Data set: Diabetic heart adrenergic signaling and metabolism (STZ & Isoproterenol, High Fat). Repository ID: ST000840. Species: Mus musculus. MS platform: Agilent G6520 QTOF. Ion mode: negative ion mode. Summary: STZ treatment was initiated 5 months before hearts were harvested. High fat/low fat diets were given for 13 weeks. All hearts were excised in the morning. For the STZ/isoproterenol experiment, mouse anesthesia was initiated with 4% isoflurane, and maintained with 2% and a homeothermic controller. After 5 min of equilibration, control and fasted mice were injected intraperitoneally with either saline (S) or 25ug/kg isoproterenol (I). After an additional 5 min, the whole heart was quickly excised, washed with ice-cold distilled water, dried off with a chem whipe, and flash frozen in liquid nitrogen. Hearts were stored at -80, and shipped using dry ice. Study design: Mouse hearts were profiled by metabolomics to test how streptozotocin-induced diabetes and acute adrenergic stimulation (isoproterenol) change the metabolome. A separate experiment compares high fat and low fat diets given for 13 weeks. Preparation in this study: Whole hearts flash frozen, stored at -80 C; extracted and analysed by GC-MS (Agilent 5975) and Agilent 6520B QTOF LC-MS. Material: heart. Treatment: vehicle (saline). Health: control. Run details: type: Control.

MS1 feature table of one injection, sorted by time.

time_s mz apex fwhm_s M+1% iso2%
564 744.064 1.4e3 13 38 -
564 671.179 1.1e3 10 - -
564 394.049 9.1e2 10 - -
564 510.183 8.4e2 13 - -
564 828.967 8.3e2 9 - -
565 503.136 3.6e3 17 29 -
565 504.063 1.3e3 24 - -
565 635.970 1.2e3 17 - -
565 154.943 9.3e2 25 - -
565 465.928 8.7e2 10 - -
565 912.104 8.6e2 10 - -
565 364.113 8.6e2 14 - -
565 542.036 8.2e2 16 - -
566 576.016 2.8e3 17 24 74
566 597.071 2.5e3 15 - -
566 540.040 1.9e3 20 - -
566 329.080 1.6e3 18 - -
566 263.023 1.4e3 14 - -
566 547.091 1.3e3 15 - -
566 400.089 1.2e3 16 - -
566 563.091 1.1e3 9 - -
566 765.120 1.1e3 16 - -
566 655.028 1.1e3 13 - -
567 431.016 3.4e3 15 - -
567 1053.579 2.5e3 21 - -
567 599.067 2.3e3 14 - -
567 260.972 2.1e3 16 - -
567 746.062 1.2e3 18 - -
567 633.972 1.1e3 18 - -
567 149.029 9.2e2 22 - -
567 285.094 9.1e2 20 - -
567 227.192 8.2e2 9 - -
568 415.027 2.4e3 16 - -
568 525.118 2.1e3 16 - -
568 260.974 2.0e3 11 - -
568 488.976 1.6e3 15 - -
568 228.060 1.6e3 20 - -
568 657.024 1.1e3 13 - -
568 592.855 1.0e3 37 - -
568 429.109 9.6e2 16 - -
568 729.143 8.6e2 15 - -
568 580.007 7.9e2 17 - -
569 451.002 2.0e3 16 - -
569 397.061 1.9e3 17 - -
569 263.020 1.8e3 9 - -
569 486.979 1.5e3 17 - -
569 354.024 1.2e3 20 - -
569 411.976 1.1e3 18 - -
569 465.924 1.1e3 19 - -
569 467.922 1.1e3 23 - -
569 597.999 8.1e2 18 - -
570 150.014 1.5e3 27 - -
570 583.073 1.4e3 14 - -
570 196.065 1.4e3 10 - -
570 453.001 1.3e3 18 - -
570 619.050 1.1e3 12 - -
570 1111.537 8.8e2 21 - -
570 621.049 8.6e2 15 - -
571 405.147 2.2e3 34 - -
571 395.042 2.0e3 16 - -
571 262.972 1.6e3 19 - -
571 472.981 1.1e3 16 - -
571 284.953 1.0e3 20 - -
571 417.024 9.4e2 12 - -
571 227.196 8.2e2 14 - -
571 593.354 8.1e2 24 - -
572 371.992 2.0e3 31 - -
572 172.057 1.5e3 14 - -
572 472.986 9.0e2 13 - -
572 930.540 7.9e2 17 - -
573 264.988 3.2e3 20 - -
573 282.955 1.6e3 19 - -
573 463.033 1.5e3 16 - -
573 429.948 1.0e3 20 - -
573 520.989 9.5e2 18 - -
573 865.558 9.3e2 76 - -
573 991.931 8.2e2 13 - -
573 126.990 7.7e2 12 - -
574 312.993 2.6e3 20 - -
574 642.546 1.2e3 80 - -
574 455.017 1.2e3 30 - -
574 411.982 1.1e3 14 - -
574 431.953 7.9e2 7 - -
575 332.956 1.2e3 18 - -
576 266.985 1.1e3 20 - -
576 340.913 8.7e2 21 - -
577 330.960 3.6e3 15 - -
577 388.916 1.9e3 17 - -
577 269.959 1.4e3 8 - -
577 820.493 9.0e2 39 - -
577 519.093 8.0e2 8 - -
578 477.953 1.1e3 27 - -
578 289.045 1.0e3 18 - -
578 390.914 1.0e3 26 - -
578 322.944 9.6e2 22 - -
578 469.933 9.4e2 23 - -
578 446.872 8.3e2 41 - -
579 370.950 1.8e3 22 - -
579 378.965 1.5e3 24 - -
579 436.921 1.2e3 26 - -
